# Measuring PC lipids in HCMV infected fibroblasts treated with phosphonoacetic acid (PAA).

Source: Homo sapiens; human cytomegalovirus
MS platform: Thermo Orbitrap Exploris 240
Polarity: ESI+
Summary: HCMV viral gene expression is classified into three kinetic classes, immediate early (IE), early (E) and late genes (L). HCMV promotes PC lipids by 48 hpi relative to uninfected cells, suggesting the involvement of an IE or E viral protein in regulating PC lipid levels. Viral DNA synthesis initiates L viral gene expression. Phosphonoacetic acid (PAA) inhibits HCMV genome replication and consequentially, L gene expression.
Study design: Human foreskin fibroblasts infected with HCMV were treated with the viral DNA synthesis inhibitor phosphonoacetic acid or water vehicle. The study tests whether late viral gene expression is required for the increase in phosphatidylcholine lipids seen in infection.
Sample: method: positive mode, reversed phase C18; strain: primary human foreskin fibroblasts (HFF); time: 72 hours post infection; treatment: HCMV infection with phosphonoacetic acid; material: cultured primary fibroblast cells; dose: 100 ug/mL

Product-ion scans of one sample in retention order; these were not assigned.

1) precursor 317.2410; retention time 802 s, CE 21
{"ms2": [[52.0414, 75], [56.0390, 73], [102.1277, 999], [166.8733, 75], [234.9967, 83]]}

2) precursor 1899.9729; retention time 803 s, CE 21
{"ms2": [[190.4305, 997], [190.8554, 887], [321.9107, 824], [470.2726, 877], [541.8388, 942], [756.7543, 999], [1029.7644, 881], [1132.0900, 991], [1345.3944, 921], [1606.5850, 937]]}

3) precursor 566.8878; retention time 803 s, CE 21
{"ms2": [[103.8953, 255], [117.0739, 244], [158.9640, 860], [248.0905, 268], [282.2796, 450], [283.2827, 637], [299.3066, 412], [300.3085, 422], [310.3095, 480], [310.3303, 371], [311.3136, 999], [328.3405, 828], [350.6679, 286], [430.9120, 704]]}

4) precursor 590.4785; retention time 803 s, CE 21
{"ms2": [[102.1277, 999], [104.0220, 160], [215.2567, 122], [444.0946, 136]]}

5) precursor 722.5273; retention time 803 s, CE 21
{"ms2": [[140.9799, 23], [348.2053, 25], [444.8599, 24], [495.2652, 93], [551.2800, 32], [551.3275, 163], [576.0628, 22], [607.3904, 267], [663.4543, 226], [722.5271, 999]]}

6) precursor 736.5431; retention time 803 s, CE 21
{"ms2": [[84.8896, 35], [131.9475, 26], [134.8209, 25], [298.0127, 28], [318.8088, 28], [392.1323, 32], [495.2644, 49], [541.9759, 28], [551.3265, 93], [607.3895, 112], [616.7769, 30], [663.4534, 134], [736.5429, 999]]}

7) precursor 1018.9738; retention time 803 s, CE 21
{"ms2": [[113.1061, 55], [388.1364, 58], [615.6263, 58], [1018.9754, 999]]}

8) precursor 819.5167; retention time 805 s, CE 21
{"ms2": [[156.1748, 999], [187.9709, 383], [354.1916, 447], [504.2335, 448], [658.6634, 500]]}

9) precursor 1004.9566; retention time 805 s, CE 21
{"ms2": [[156.0481, 60], [172.0242, 73], [231.1672, 58], [454.1754, 66], [513.1873, 67], [524.4886, 78], [675.7984, 69], [686.0292, 60], [1004.9574, 999]]}

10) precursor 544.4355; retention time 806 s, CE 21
{"ms2": [[84.0444, 459], [140.9086, 449], [158.9641, 578], [227.0830, 999], [238.2142, 456], [318.0417, 464], [464.2093, 491]]}

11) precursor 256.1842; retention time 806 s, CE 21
{"ms2": [[88.0757, 6], [194.0093, 47], [256.1841, 999]]}

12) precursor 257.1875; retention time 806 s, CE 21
{"ms2": [[97.9482, 10], [104.9545, 10], [152.9033, 12], [195.0128, 40], [257.1875, 999]]}

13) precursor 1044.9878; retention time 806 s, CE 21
{"ms2": [[177.8532, 39], [220.1139, 40], [384.6572, 43], [444.2921, 40], [484.7176, 41], [727.4727, 47], [1044.9886, 999]]}

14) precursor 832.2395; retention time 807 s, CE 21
{"ms2": [[110.0530, 49], [170.1907, 69], [221.0843, 148], [239.0954, 87], [281.0517, 122], [299.0616, 174], [355.0698, 562], [359.0268, 67], [374.9484, 54], [410.7042, 54], [448.1365, 54], [507.2295, 50], [791.2717, 49], [832.2380, 999]]}

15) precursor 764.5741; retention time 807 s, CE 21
{"ms2": [[102.1277, 999], [764.5739, 339]]}

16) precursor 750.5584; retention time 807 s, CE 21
{"ms2": [[88.1120, 999], [750.5583, 613]]}

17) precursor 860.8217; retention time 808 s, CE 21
{"ms2": [[102.1277, 999], [203.0850, 161], [207.1560, 35], [305.2458, 28], [367.3644, 30], [478.3358, 30], [860.8240, 90]]}

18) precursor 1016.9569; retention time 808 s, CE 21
{"ms2": [[113.0428, 53], [350.1190, 47], [374.3398, 50], [457.7357, 45], [552.4266, 46], [609.7760, 49], [723.9051, 61], [921.8090, 53], [957.6405, 59], [958.5232, 51], [1016.9603, 999]]}

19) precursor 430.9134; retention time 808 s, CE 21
{"ms2": [[50.9202, 28], [52.0547, 30], [60.0809, 55], [64.9776, 109], [98.9840, 31], [133.0719, 28], [158.9640, 999], [207.2274, 31], [259.8484, 29], [294.9409, 31], [311.2931, 41], [430.9161, 153]]}

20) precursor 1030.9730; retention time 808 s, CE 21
{"ms2": [[441.5389, 59], [768.0709, 63], [1030.9725, 999]]}

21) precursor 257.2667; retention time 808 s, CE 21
{"ms2": [[63.9036, 7], [87.8694, 7], [159.8980, 7], [195.0127, 29], [202.0897, 15], [233.1968, 9], [257.2668, 999]]}

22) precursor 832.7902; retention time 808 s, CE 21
{"ms2": [[149.0449, 164], [158.9639, 109], [170.1546, 155], [221.0844, 177], [239.0949, 233], [281.0500, 118], [299.0624, 353], [320.2762, 76], [355.0695, 999], [356.0716, 238], [359.0289, 155], [400.9836, 106], [415.0385, 188], [584.4957, 87], [603.0892, 86], [776.1223, 82], [832.7934, 178]]}

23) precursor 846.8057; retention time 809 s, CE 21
{"ms2": [[103.9311, 912], [244.0989, 819], [252.9744, 837], [339.9886, 840], [377.3089, 999], [810.1074, 850]]}

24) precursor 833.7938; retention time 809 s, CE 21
{"ms2": [[92.1179, 155], [172.1698, 281], [191.1836, 166], [221.0847, 288], [239.0953, 279], [281.0514, 198], [299.0621, 463], [355.0700, 999], [356.0706, 666], [357.0676, 272], [416.0367, 252], [517.2662, 156], [530.4012, 165], [541.4455, 164], [691.0208, 171], [706.1672, 199], [747.4888, 237], [775.9200, 166]]}

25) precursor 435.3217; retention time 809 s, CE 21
{"ms2": [[53.2393, 269], [55.2787, 306], [64.7971, 289], [97.2766, 263], [102.3009, 285], [103.1994, 284], [108.7575, 255], [127.5311, 294], [148.4516, 319], [233.5464, 271], [274.1680, 289], [392.5286, 309], [435.3248, 999]]}

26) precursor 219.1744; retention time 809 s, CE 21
{"ms2": [[58.9243, 19], [80.0691, 22], [86.8812, 20], [91.8713, 23], [100.8981, 20], [119.0344, 21], [123.1479, 19], [219.1742, 999]]}

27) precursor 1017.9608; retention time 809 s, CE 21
{"ms2": [[122.1481, 65], [157.1681, 61], [199.0038, 80], [353.8416, 66], [596.4061, 66], [1017.9621, 999]]}

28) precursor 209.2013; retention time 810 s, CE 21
{"ms2": [[127.1229, 5], [149.0232, 49], [167.0341, 9], [209.2010, 999]]}

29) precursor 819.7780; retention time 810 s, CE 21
{"ms2": [[88.9830, 235], [120.8354, 240], [156.1380, 272], [156.1748, 283], [187.2215, 251], [672.1039, 288], [819.7753, 999]]}

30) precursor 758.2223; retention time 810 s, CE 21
{"ms2": [[147.0353, 27], [149.0449, 64], [184.0735, 52], [221.0846, 40], [225.0425, 76], [239.0951, 59], [280.0637, 27], [281.0513, 101], [299.0613, 227], [341.0177, 33], [344.9757, 46], [355.0696, 105], [359.0291, 148], [415.0361, 168], [429.0883, 114], [503.1066, 120], [605.4543, 27], [758.2209, 999]]}

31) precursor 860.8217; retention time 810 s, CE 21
{"ms2": [[102.1277, 999], [154.0984, 276], [175.1054, 241], [200.2012, 993], [340.3933, 269], [443.4940, 272], [586.1228, 335], [627.3455, 294]]}

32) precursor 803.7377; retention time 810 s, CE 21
{"ms2": [[301.1404, 41], [413.2660, 999], [414.2686, 96]]}

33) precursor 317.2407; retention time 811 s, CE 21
{"ms2": [[50.0541, 96], [78.1093, 94], [102.1277, 999]]}

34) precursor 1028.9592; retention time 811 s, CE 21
{"ms2": [[180.9078, 38], [203.0850, 213], [207.1712, 50], [240.0044, 36], [267.9998, 39], [307.1121, 39], [1028.9576, 999]]}

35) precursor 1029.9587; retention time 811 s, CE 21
{"ms2": [[168.0809, 50], [178.1769, 49], [336.8977, 68], [851.0927, 49], [1029.9617, 999]]}

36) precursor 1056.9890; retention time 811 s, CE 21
{"ms2": [[193.0071, 112], [551.9341, 109], [561.0930, 105], [565.3717, 99], [782.5990, 120], [1056.9910, 999]]}

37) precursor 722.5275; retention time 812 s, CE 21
{"ms2": [[105.8825, 27], [170.1674, 21], [233.1288, 19], [495.2654, 84], [551.3281, 226], [607.3906, 252], [663.4521, 277], [722.5270, 999]]}

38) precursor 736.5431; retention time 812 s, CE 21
{"ms2": [[119.8660, 28], [133.1544, 28], [179.0464, 25], [359.7747, 31], [495.2668, 47], [551.3268, 98], [560.2250, 27], [607.3887, 112], [663.4529, 107], [736.5422, 999]]}

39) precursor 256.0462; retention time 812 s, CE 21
{"ms2": [[88.0756, 64], [125.1072, 64], [194.0092, 695], [256.0460, 999]]}

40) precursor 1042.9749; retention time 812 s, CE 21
{"ms2": [[202.0315, 62], [209.8424, 81], [258.9761, 74], [310.9541, 72], [412.8655, 63], [941.3949, 67], [1007.9984, 71], [1042.9736, 999]]}

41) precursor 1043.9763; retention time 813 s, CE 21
{"ms2": [[159.1790, 113], [382.9237, 110], [696.8596, 122], [1043.9783, 999]]}

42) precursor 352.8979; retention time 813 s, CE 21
{"ms2": [[50.9530, 152], [65.0975, 137], [67.0847, 155], [80.9479, 999], [82.8663, 118], [88.1083, 118], [119.8871, 123], [131.1308, 122], [158.9642, 278], [245.0081, 139], [297.2358, 132]]}

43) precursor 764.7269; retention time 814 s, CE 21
{"ms2": [[102.1277, 999], [103.1311, 22]]}

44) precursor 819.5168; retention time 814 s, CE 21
{"ms2": [[136.9672, 647], [156.1745, 999], [191.1373, 596], [271.3402, 652], [308.2282, 580], [371.0834, 580], [710.1436, 743]]}

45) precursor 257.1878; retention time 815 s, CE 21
{"ms2": [[67.0281, 10], [194.0094, 11], [195.0124, 29], [202.0778, 57], [203.0828, 11], [257.1877, 999]]}

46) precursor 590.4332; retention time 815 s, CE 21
{"ms2": [[102.1277, 872], [149.8661, 174], [202.0781, 999], [282.0717, 163], [334.2816, 159], [356.0227, 138], [590.4285, 309]]}

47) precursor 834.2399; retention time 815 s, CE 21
{"ms2": [[149.0449, 101], [172.1698, 193], [202.0778, 414], [239.0950, 85], [355.0713, 219], [356.0700, 133], [357.0676, 132], [410.7490, 75], [562.9356, 91], [747.4944, 197], [834.2390, 999]]}

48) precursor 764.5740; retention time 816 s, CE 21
{"ms2": [[102.1276, 999], [764.5737, 371]]}

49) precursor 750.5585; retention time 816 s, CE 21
{"ms2": [[88.1120, 999], [202.0776, 25], [750.5580, 522]]}

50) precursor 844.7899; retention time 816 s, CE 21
{"ms2": [[170.8569, 184], [193.9387, 200], [202.0773, 999], [206.8750, 204], [293.1044, 203], [534.3162, 207]]}

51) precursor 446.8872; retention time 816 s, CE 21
{"ms2": [[51.0709, 163], [56.9376, 157], [120.1373, 165], [149.0237, 250], [174.9379, 422], [202.0775, 999], [411.3228, 201]]}

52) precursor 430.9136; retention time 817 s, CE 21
{"ms2": [[60.0809, 79], [64.9775, 117], [84.9106, 29], [98.9843, 63], [116.0606, 35], [158.9640, 999], [202.0779, 143], [208.9538, 31], [253.0985, 33], [262.7929, 35], [335.2744, 31], [430.9151, 171]]}

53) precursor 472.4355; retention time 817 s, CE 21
{"ms2": [[51.0099, 159], [102.1278, 573], [110.9245, 147], [202.0777, 999], [305.6909, 153], [365.3053, 155]]}

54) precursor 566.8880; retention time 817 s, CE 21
{"ms2": [[64.9774, 155], [103.8613, 164], [158.9639, 449], [164.9130, 151], [202.0775, 999], [272.8518, 164], [282.2797, 359], [283.2822, 619], [287.7955, 147], [299.3048, 280], [300.3094, 288], [310.3114, 289], [310.3305, 228], [311.3135, 538], [320.6519, 151], [327.3362, 321], [328.3404, 384], [430.9137, 203]]}

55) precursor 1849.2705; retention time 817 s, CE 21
{"ms2": [[169.5821, 191], [169.9637, 198], [202.0779, 999], [330.0084, 182], [397.3407, 194], [407.9381, 193], [412.0298, 189], [491.6461, 189], [566.8666, 214], [670.5712, 221], [701.9974, 156], [725.8088, 207], [830.1010, 186], [1339.6920, 195], [1827.9659, 252]]}

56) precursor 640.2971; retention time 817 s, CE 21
{"ms2": [[102.1275, 999], [103.1311, 358], [174.8457, 128], [190.8677, 130], [202.0775, 834], [303.2739, 143], [345.3287, 149], [605.2653, 132]]}

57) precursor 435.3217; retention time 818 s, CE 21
{"ms2": [[54.0143, 382], [71.0282, 359], [124.9078, 373], [162.9789, 452], [196.9913, 427], [405.7818, 458], [435.3252, 999]]}

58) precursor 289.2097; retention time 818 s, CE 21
{"ms2": [[88.1120, 999], [94.1088, 127], [98.0163, 118], [100.0005, 122], [260.9714, 157], [274.7244, 114]]}

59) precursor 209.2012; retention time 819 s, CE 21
{"ms2": [[149.0232, 39], [209.2010, 999]]}

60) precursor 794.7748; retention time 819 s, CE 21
{"ms2": [[129.0973, 282], [181.8204, 280], [278.1015, 280], [426.3514, 255], [454.2085, 300], [476.3646, 282], [564.9521, 241], [640.1039, 299], [653.5590, 334], [794.7751, 999]]}

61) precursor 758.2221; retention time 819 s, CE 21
{"ms2": [[149.0451, 104], [184.0736, 76], [221.0844, 72], [225.0430, 35], [239.0945, 63], [281.0507, 183], [299.0615, 276], [341.0178, 106], [355.0700, 161], [359.0281, 211], [369.3523, 75], [389.3395, 595], [390.3413, 133], [415.0367, 169], [429.0891, 165], [503.1078, 153], [591.7557, 33], [758.2221, 999]]}

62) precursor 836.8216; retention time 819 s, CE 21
{"ms2": [[102.1276, 999], [202.0900, 28], [212.2256, 21], [322.3178, 23], [439.4139, 20], [608.0546, 22], [836.8179, 46]]}

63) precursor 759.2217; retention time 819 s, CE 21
{"ms2": [[149.0447, 85], [184.0734, 74], [281.0518, 116], [299.0611, 210], [300.0619, 169], [341.0164, 51], [355.0700, 78], [359.0279, 92], [360.0298, 75], [389.3393, 180], [390.3418, 297], [415.0370, 69], [416.0381, 77], [429.0873, 88], [430.0883, 104], [503.1077, 68], [504.1055, 101], [759.2222, 999]]}

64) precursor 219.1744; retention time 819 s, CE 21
{"ms2": [[51.0768, 18], [79.0063, 19], [96.9749, 18], [107.0854, 18], [213.1900, 16], [219.1742, 999]]}

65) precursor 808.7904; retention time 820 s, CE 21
{"ms2": [[89.9176, 585], [102.1278, 676], [310.0555, 547], [471.4966, 463], [808.7838, 999]]}

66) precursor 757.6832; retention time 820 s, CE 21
{"ms2": [[149.0446, 9], [221.0844, 7], [239.0947, 8], [281.0513, 10], [299.0618, 24], [341.0179, 8], [355.0706, 12], [359.0287, 11], [369.3513, 8], [389.3388, 87], [415.0356, 12], [429.0880, 13], [503.1062, 9], [757.6827, 999]]}

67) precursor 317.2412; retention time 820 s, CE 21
{"ms2": [[102.1277, 999], [151.8489, 92], [153.9961, 86], [297.0464, 92]]}

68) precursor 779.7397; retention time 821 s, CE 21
{"ms2": [[85.9267, 290], [102.0226, 264], [106.1169, 276], [108.1086, 280], [116.1069, 578], [116.1434, 999], [118.1224, 562], [118.9890, 326], [159.1648, 303], [169.9475, 298], [369.3528, 405], [370.3557, 524], [415.8224, 305]]}

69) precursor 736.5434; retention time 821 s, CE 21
{"ms2": [[81.0700, 25], [186.9608, 29], [201.9858, 32], [228.8925, 25], [428.1805, 25], [447.4191, 66], [495.2661, 39], [521.0645, 28], [551.3268, 98], [564.8882, 31], [596.3406, 33], [607.3893, 138], [663.4500, 137], [736.5420, 999]]}

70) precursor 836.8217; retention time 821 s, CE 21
{"ms2": [[102.1277, 999], [103.1311, 119], [115.9828, 108], [117.8758, 91], [158.9642, 281], [169.0909, 92], [195.8656, 93], [430.9140, 171], [545.9604, 98], [663.3873, 109]]}

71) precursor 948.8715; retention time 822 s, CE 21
{"ms2": [[109.1013, 56], [178.8354, 45], [185.0201, 45], [356.9810, 51], [370.6966, 47], [473.1177, 46], [615.4253, 47], [649.5907, 999], [649.6544, 73], [650.5925, 80], [898.1196, 49], [948.8781, 324]]}

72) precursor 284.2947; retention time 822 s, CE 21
{"ms2": [[284.0555, 12], [284.2946, 999]]}

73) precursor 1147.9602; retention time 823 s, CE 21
{"ms2": [[131.0201, 133], [224.1564, 129], [274.6996, 133], [413.2657, 999], [414.2690, 469], [582.2623, 143], [592.6337, 163], [684.1140, 145], [820.5174, 131]]}

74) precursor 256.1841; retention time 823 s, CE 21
{"ms2": [[88.0757, 7], [125.1073, 8], [194.0092, 45], [256.1840, 999]]}
